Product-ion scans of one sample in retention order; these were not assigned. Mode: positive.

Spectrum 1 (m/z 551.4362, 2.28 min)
119.0848(116)
120.0891(71)
133.0628(44)
184.0718(726)
185.0760(156)
237.1606(41)
295.1928(999)
313.2029(71)
399.2169(47)
400.2110(40)
414.1940(47)
439.1458(39)
533.3824(77)
534.2869(723)

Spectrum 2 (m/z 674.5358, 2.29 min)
133.0854(29)
177.1108(21)
184.0721(34)
459.2796(19)
460.2853(65)
461.2835(88)
491.3631(29)
546.3503(57)
573.4213(33)
614.1816(234)
615.3540(58)
616.1791(174)
633.4338(25)
674.5346(999)

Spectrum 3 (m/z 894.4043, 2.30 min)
521.1391(28)
594.1702(76)
616.1763(28)
638.1613(659)
656.1711(110)
894.4041(999)

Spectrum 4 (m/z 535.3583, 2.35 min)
104.1062(50)
184.0727(122)
341.3034(36)
487.2804(289)
488.2941(31)
506.3629(110)
524.3739(999)
525.3759(55)
535.3589(302)

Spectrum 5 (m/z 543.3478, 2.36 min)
104.1071(78)
162.9452(12)
240.0988(16)
316.9496(12)
341.3045(31)
447.2151(16)
447.2819(8)
459.2222(32)
503.2474(14)
506.2895(26)
506.3647(113)
513.8094(51)
541.6131(8)
543.3456(999)

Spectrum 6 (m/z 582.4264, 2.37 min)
184.0725(112)
506.3635(96)
524.3722(999)
582.4273(142)

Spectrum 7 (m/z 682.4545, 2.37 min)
104.1061(46)
506.2897(42)
543.3387(42)
554.3373(476)
562.3183(75)
622.3413(999)
682.4601(173)

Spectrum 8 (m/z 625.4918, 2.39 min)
184.0741(64)
506.3574(33)
506.3794(31)
524.3740(999)
525.3755(82)
546.3549(80)
563.3253(59)
625.5008(413)

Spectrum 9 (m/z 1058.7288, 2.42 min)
524.3720(203)
546.3531(109)
1047.7440(957)
1048.7360(146)
1058.7286(999)

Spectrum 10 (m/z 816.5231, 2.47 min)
104.1080(43)
184.0707(46)
487.2769(114)
503.2435(44)
504.2512(42)
506.3610(32)
524.3690(110)
546.3539(905)
547.3657(123)
562.3265(539)
563.3328(281)
758.4780(49)
799.4185(47)
816.5215(999)

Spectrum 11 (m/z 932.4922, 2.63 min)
581.2445(106)
637.3084(999)
654.3373(491)
932.4879(150)

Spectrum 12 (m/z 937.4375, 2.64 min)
301.1420(411)
637.3105(40)
659.2919(976)
937.4477(999)

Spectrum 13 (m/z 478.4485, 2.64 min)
88.1121(645)
167.9916(36)
221.0847(21)
443.2852(29)
476.8951(30)
478.4490(999)

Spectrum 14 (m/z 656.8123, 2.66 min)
525.1797(56)
526.1892(37)
527.1901(91)
581.2438(293)
582.2475(91)
583.2515(376)
584.2529(79)
616.1765(37)
637.3073(869)
638.3078(49)
639.3138(999)
640.3147(281)
654.3372(127)
656.8102(297)

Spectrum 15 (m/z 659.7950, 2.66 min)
657.2200(53)
659.7901(999)

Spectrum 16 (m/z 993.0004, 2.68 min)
581.2542(89)
637.3074(863)
638.3295(66)
654.3312(275)
659.2969(175)
675.2492(33)
695.3649(999)
696.3716(199)
839.3645(45)
933.2487(30)
993.0090(189)

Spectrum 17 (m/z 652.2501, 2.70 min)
184.0735(273)
579.2044(46)
616.1539(31)
635.2924(999)
637.2994(37)
644.3206(38)
645.3378(32)

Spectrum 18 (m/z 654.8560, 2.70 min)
337.0245(58)
393.0880(61)
469.1190(34)
525.1823(163)
526.1862(79)
581.2446(533)
582.2488(308)
637.3074(944)
638.3119(999)

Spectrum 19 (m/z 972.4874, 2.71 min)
581.2454(135)
637.3080(999)
638.3138(188)
654.3350(493)
655.3378(60)
972.4861(337)

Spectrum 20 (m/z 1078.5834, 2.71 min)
397.2029(57)
531.2755(999)
548.3011(108)
1078.5732(508)

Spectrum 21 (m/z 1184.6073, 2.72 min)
397.2024(52)
411.1776(34)
531.2758(999)
548.3019(122)
637.3083(116)
654.3344(55)
1184.6071(514)

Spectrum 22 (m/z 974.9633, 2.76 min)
581.2444(84)
637.3055(884)
638.3131(104)
639.3138(31)
654.3375(217)
659.2872(593)
660.2798(29)
660.3026(61)
966.4630(40)
974.9635(999)

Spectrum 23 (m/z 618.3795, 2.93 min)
88.0779(11)
88.1123(224)
119.0852(10)
501.3029(14)
531.2792(61)
558.1782(11)
559.1752(76)
560.3786(9)
618.3764(999)

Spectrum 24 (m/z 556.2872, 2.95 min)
159.0790(161)
175.0148(37)
231.0769(49)
483.1942(85)
539.2567(999)
556.2792(144)

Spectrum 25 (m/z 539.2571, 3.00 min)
104.1068(10)
107.0489(27)
131.0832(26)
144.0563(13)
145.0655(10)
159.0795(187)
175.0142(53)
184.0732(36)
231.0764(51)
253.1250(24)
261.1099(17)
483.1985(99)
521.3743(9)
539.2547(999)

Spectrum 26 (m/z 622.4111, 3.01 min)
88.1138(16)
124.9989(15)
184.0706(213)
327.0069(21)
327.0773(103)
344.0951(21)
531.2766(54)
540.2799(15)
554.2619(15)
562.2252(16)
562.3089(16)
605.2961(12)
605.3425(46)
622.4124(999)

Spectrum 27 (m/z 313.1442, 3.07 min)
57.0777(40)
91.0533(716)
130.1531(76)
149.0227(999)
205.0864(374)
239.0697(124)
271.9300(33)
281.2425(56)
296.2136(58)

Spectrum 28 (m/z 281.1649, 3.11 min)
121.0277(32)
122.0329(38)
123.0332(40)
149.0227(552)
150.0262(750)
151.0269(999)
205.0831(48)
206.0858(92)
207.0912(170)
281.1654(265)

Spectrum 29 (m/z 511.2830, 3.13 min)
59.0629(39)
85.1032(25)
87.0477(27)
142.9384(286)
325.2137(38)
429.2469(32)
434.3605(84)
444.1723(24)
455.1412(25)
476.1948(25)
476.2332(141)
476.4674(34)
494.2397(30)
511.2846(999)

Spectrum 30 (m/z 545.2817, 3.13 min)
183.0433(87)
184.0723(35)
229.0012(282)
379.1050(115)
435.1711(999)
545.2862(626)

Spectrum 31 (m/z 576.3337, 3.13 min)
119.0841(180)
149.0256(54)
150.0252(62)
205.0847(85)
263.1420(56)
279.1610(143)
280.1644(135)
281.1601(130)
307.1197(85)
397.1875(58)
517.3094(74)
531.2740(680)
559.3183(60)
576.3344(999)

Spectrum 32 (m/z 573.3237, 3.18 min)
119.0826(67)
133.0634(35)
133.0979(48)
161.1310(259)
263.1273(62)
397.2019(28)
411.1830(59)
439.2481(36)
472.1552(30)
513.2410(23)
556.3118(67)
556.3430(28)
556.4429(46)
573.3226(999)

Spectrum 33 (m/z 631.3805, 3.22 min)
59.0609(36)
59.0675(15)
179.0703(11)
199.0243(14)
287.0797(10)
287.1388(10)
455.3813(25)
555.1608(14)
573.4379(19)
613.5068(104)
614.1833(193)
614.2060(66)
614.3386(20)
631.3838(999)

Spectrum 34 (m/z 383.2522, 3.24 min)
301.1417(53)
323.2256(999)
324.2289(39)
341.2339(32)
383.2555(513)

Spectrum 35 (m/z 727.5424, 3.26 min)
309.2095(110)
323.2266(37)
383.2496(58)
443.2692(230)
607.4980(39)
667.5206(999)
727.5347(240)

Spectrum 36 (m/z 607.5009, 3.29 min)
301.1417(999)
323.2257(541)
329.2427(652)
431.3940(44)
607.4993(525)

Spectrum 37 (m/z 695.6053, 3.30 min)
59.0620(38)
350.3080(63)
351.3096(999)
580.5402(268)
635.5012(62)
636.1765(31)
695.6065(426)

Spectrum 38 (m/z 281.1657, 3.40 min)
121.0271(33)
122.0322(31)
149.0221(620)
150.0255(837)
151.0275(999)
205.0851(47)
206.0891(91)
207.0915(168)
281.1665(291)

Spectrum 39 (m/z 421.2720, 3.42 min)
112.9981(107)
143.1181(56)
143.1544(45)
169.0251(559)
257.0010(58)
338.9641(45)
339.2101(80)
361.1464(72)
380.2291(31)
386.3337(999)
403.3597(32)
404.3459(492)
421.2736(874)

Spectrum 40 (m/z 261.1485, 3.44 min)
67.0548(193)
98.9757(999)
99.9763(353)
140.0021(139)
141.0042(140)
158.9936(509)
159.0389(50)
159.9970(99)
178.9638(53)
220.0577(117)

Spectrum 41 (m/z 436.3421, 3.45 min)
113.1305(44)
149.0228(409)
167.0339(72)
217.0533(22)
261.0372(70)
279.1556(99)
377.1301(123)
391.2815(400)
391.3026(117)
401.2294(67)
419.2777(27)
419.3367(72)
419.3847(72)
436.3471(999)

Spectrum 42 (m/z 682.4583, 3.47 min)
59.0618(83)
119.0836(31)
237.1671(25)
307.1226(31)
397.2080(26)
411.1736(46)
519.2783(25)
531.2546(25)
531.2742(47)
622.1811(53)
637.3186(48)
637.3445(64)
665.3409(120)
682.4557(999)

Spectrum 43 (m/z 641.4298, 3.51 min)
111.0900(37)
219.1728(999)
251.1320(43)
301.1362(94)
363.2494(78)
581.2450(36)
624.3992(113)
641.4286(678)

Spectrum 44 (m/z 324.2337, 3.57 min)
69.0736(19)
83.0918(17)
97.0659(19)
101.0571(12)
112.0739(98)
123.1181(29)
146.0602(100)
149.0225(149)
179.1825(13)
205.0850(68)
279.1573(129)
289.1762(25)
307.2619(13)
324.2338(999)

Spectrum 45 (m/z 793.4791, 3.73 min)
163.1109(74)
217.1584(38)
219.1731(624)
304.0901(99)
322.1037(159)
468.2149(68)
484.2062(42)
524.2774(181)
540.2841(38)
646.3149(97)
759.4757(172)
775.4728(44)
775.5615(41)
793.4828(999)

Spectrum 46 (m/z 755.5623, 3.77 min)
126.0204(35)
337.2546(58)
355.2613(39)
462.2694(267)
480.2786(999)
498.2903(560)
738.5345(452)
755.5645(554)

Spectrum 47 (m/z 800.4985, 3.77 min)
59.0608(69)
149.0226(114)
149.0335(60)
150.0250(99)
167.0321(98)
184.0730(91)
279.1604(64)
280.1699(91)
391.2832(673)
392.2850(999)
393.2919(551)
409.2952(99)
756.2069(75)
782.5280(105)

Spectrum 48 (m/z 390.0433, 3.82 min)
133.0657(237)
149.0186(206)
223.2051(551)
223.2165(153)
280.1537(544)
313.2690(303)
349.0545(288)
355.2394(999)
355.2805(677)
355.3179(193)
355.3471(193)
372.2779(264)
373.2589(264)
373.3146(727)

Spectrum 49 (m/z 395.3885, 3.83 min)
109.1001(126)
111.1151(85)
117.1001(131)
123.1152(134)
137.1325(142)
149.0218(148)
151.0291(374)
217.0516(149)
226.9974(122)
261.0449(130)
263.1539(131)
377.1258(999)
378.2808(118)
378.3289(157)

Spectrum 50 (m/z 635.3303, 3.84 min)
163.1104(29)
219.1738(49)
361.1009(16)
467.1238(30)
523.1960(87)
523.2184(29)
573.2019(16)
575.3207(29)
579.2622(151)
616.1823(23)
617.1783(24)
618.1808(106)
618.4449(16)
635.3293(999)

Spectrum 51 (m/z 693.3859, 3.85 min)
301.1404(253)
302.1454(265)
303.1476(164)
413.2674(429)
414.2728(999)
415.2732(859)
633.1768(170)

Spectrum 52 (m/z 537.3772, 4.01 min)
129.0523(49)
147.0618(47)
239.2337(26)
282.0468(87)
385.2950(310)
403.3091(236)
416.0448(25)
417.3492(81)
453.1851(39)
477.3605(172)
519.3741(87)
520.1313(41)
520.1499(23)
537.3808(999)

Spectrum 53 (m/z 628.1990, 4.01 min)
207.0322(49)
223.0628(223)
266.9983(130)
281.0511(147)
297.0804(68)
341.0195(143)
355.0695(852)
371.1014(999)
429.0906(115)
445.1219(296)
593.1609(89)
611.1678(52)
611.3016(93)
628.1982(916)

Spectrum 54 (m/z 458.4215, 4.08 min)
71.0885(104)
88.1116(703)
88.1222(109)
125.0253(111)
153.0208(177)
335.3293(189)
353.3334(533)
362.3131(165)
405.3491(224)
423.3026(242)
441.3383(936)
441.3607(286)
441.4072(104)
458.4153(999)

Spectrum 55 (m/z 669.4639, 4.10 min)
219.1735(996)
413.2658(36)
540.3068(56)
596.3681(385)
616.1711(62)
633.1771(36)
669.4672(999)

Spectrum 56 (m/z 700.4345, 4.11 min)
264.0946(11)
482.2723(31)
522.1372(18)
594.1793(11)
596.1754(24)
602.5234(16)
638.1545(20)
639.1501(10)
640.1627(162)
654.1582(11)
658.1749(28)
659.2769(30)
659.3045(29)
700.4321(999)

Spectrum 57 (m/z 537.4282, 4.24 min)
59.0616(138)
281.0552(23)
282.0483(13)
282.2818(13)
375.2804(29)
479.3604(6)
496.1721(11)
504.0930(34)
537.4294(999)

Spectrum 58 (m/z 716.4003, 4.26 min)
119.0846(94)
285.1695(44)
395.2087(32)
413.2225(32)
431.2274(126)
563.2862(109)
565.3023(343)
614.1805(395)
616.1659(27)
656.1741(25)
699.3779(769)
716.4016(999)

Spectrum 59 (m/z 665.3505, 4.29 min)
119.0847(135)
133.0640(129)
235.1495(43)
237.1645(216)
279.1219(73)
307.1207(36)
411.1846(124)
429.1960(70)
441.1929(40)
531.2628(41)
545.2541(30)
607.4529(23)
630.5027(16)
665.3496(999)

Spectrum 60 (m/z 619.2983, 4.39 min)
117.0081(13)
413.2756(21)
417.2095(14)
451.1068(16)
533.2278(15)
558.1650(14)
559.1721(21)
560.1700(66)
563.2345(39)
584.4589(22)
589.2899(138)
601.4611(20)
617.4066(21)
619.2965(999)

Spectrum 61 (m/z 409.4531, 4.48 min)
71.0862(12)
149.0223(304)
150.0260(149)
167.0332(47)
168.0361(24)
262.1526(13)
279.1587(18)
280.1623(35)
392.2852(368)
409.4526(999)

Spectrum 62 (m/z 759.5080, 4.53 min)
177.1263(68)
184.0721(16)
219.1738(441)
742.4802(101)
759.5085(999)

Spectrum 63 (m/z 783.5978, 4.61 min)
126.0230(41)
337.2558(42)
355.2659(54)
393.2958(159)
413.2683(83)
462.2685(276)
464.2823(219)
480.2786(999)
498.2930(524)
640.3271(49)
748.5341(48)
765.5352(37)
766.4393(41)
766.5720(549)

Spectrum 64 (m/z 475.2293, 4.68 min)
147.0196(67)
148.0213(36)
362.1014(43)
363.1013(86)
418.1615(322)
419.1667(999)
475.2289(640)

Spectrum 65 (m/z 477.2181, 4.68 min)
213.1634(46)
215.1420(126)
223.0515(182)
243.1736(49)
271.2055(223)
279.1148(341)
305.0342(184)
335.1774(656)
361.0972(457)
417.1595(999)
477.2159(103)

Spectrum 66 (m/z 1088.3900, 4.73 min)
467.2530(101)
468.2521(164)
616.1808(999)
621.3228(54)
638.3256(49)
643.2898(103)
643.3223(103)
644.2844(95)
644.3086(47)
1088.3934(355)

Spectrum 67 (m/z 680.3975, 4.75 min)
59.0628(249)
279.1128(38)
335.1776(55)
453.1227(54)
509.1865(280)
565.2471(241)
621.3121(999)

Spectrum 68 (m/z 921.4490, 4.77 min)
301.1423(176)
643.2945(999)
921.4481(713)

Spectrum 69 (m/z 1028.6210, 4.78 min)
509.1863(42)
565.2489(85)
621.3124(999)
638.3400(418)
1028.6193(162)

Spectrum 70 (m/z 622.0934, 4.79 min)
223.0515(189)
224.0545(99)
271.2057(102)
272.2093(132)
279.1147(168)
280.1184(138)
335.1780(145)
336.1815(187)
453.1235(197)
454.1270(302)
509.1865(458)
510.1894(999)
565.2505(178)
566.2526(820)

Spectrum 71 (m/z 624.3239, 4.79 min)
223.0521(16)
224.0546(18)
280.1187(17)
336.1819(16)
337.1807(17)
454.1279(16)
455.1308(33)
456.1320(31)
510.1918(27)
511.1936(102)
512.1935(171)
567.2574(47)
568.2566(152)
624.3233(999)

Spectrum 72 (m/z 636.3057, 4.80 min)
219.1739(84)
321.1648(93)
453.1347(90)
509.1933(202)
565.2418(118)
601.4520(277)
601.4940(75)
619.1884(141)
619.2915(999)
619.4753(639)
619.5098(158)
621.3055(699)
621.3358(191)
636.3107(202)

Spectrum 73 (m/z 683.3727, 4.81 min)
510.1891(102)
511.1937(145)
566.2512(66)
567.2541(173)
621.3154(42)
622.3143(202)
623.3193(999)
683.3790(62)

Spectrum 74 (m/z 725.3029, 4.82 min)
623.3206(31)
624.3231(65)
643.2954(999)
684.2364(46)
725.2958(518)

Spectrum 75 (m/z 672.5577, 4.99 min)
253.1952(55)
271.2064(38)
307.2451(49)
325.2505(40)
335.2392(75)
353.2480(492)
371.2601(650)
389.2699(717)
414.3038(24)
432.3133(65)
627.4131(22)
637.5300(56)
655.5349(98)
672.5598(999)

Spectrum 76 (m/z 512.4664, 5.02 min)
125.0598(28)
375.3236(92)
379.3552(29)
381.3321(44)
389.3433(39)
391.3614(70)
407.3542(148)
417.3365(53)
419.3492(37)
421.3581(28)
435.3458(257)
449.3590(83)
495.3732(139)
512.4680(999)

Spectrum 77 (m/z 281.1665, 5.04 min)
121.0284(39)
122.0309(32)
123.0311(37)
149.0226(580)
150.0262(564)
151.0276(999)
205.0849(42)
206.0875(74)
207.0918(172)
281.1650(245)

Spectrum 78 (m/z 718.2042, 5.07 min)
184.0729(91)
616.1798(999)
718.2043(210)

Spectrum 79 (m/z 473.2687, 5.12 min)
59.0623(138)
88.1149(15)
147.0237(40)
195.0591(20)
301.1473(106)
361.1026(45)
413.2644(48)
413.2824(19)
414.2567(62)
414.2881(14)
417.1564(270)
417.1982(29)
438.4093(20)
473.2652(999)

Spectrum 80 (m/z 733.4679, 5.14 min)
184.0730(136)
282.2766(265)
301.1389(272)
453.8615(49)
455.3112(999)
615.1852(106)
616.1716(54)
673.2413(100)
674.2324(53)
675.5381(207)
675.5615(84)
677.2939(56)
716.5223(352)
733.4726(417)

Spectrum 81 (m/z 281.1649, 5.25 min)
121.0290(36)
149.0217(565)
150.0257(826)
151.0277(999)
205.0855(51)
206.0886(53)
207.0906(210)
281.1647(251)

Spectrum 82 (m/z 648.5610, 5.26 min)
319.2404(35)
337.2542(121)
355.2646(729)
373.2752(825)
391.2862(999)
613.5268(40)
631.5360(158)
648.5592(566)

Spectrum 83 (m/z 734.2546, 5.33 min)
616.1781(999)
638.1601(41)
674.2337(215)
734.2438(137)

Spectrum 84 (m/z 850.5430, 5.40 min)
184.0717(18)
667.4698(109)
791.4599(117)
832.5889(73)
850.5461(999)

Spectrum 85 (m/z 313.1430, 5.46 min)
91.0536(924)
105.0298(32)
121.0275(47)
149.0228(999)
170.0472(32)
205.0810(342)
239.0723(105)
271.1731(41)
271.9348(30)
271.9488(30)
295.2078(32)
296.1859(74)
296.2077(32)
313.1396(512)

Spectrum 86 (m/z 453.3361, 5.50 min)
59.0639(19)
102.1244(66)
171.1027(11)
187.0356(218)
255.2081(22)
352.3625(53)
393.2872(11)
417.3637(28)
420.3490(17)
435.3813(328)
453.3347(999)

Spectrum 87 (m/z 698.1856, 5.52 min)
521.1378(93)
594.1689(163)
638.1553(999)
653.4499(32)
656.1666(105)
698.1860(514)

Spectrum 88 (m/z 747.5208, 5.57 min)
184.0728(59)
301.1405(999)
469.3620(607)
575.5073(65)
689.5604(244)
747.5127(653)

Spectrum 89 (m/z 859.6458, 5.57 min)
413.2665(999)
469.3622(161)
859.6359(629)

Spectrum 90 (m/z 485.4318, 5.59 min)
59.0617(240)
313.2759(19)
422.4419(22)
467.3583(39)
485.4302(999)

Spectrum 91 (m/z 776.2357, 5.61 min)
184.0708(143)
281.0551(110)
355.0715(302)
371.1035(304)
429.0926(126)
445.1242(132)
503.1137(119)
519.1410(77)
593.4610(403)
617.1784(60)
717.4488(421)
730.5441(361)
741.1958(170)
776.2319(999)

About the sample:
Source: Mus musculus
Strain: C57BL/6
Treatment: high-fat diet, diet reversed to control
Time: 24 weeks of age
Material: plasma
Title: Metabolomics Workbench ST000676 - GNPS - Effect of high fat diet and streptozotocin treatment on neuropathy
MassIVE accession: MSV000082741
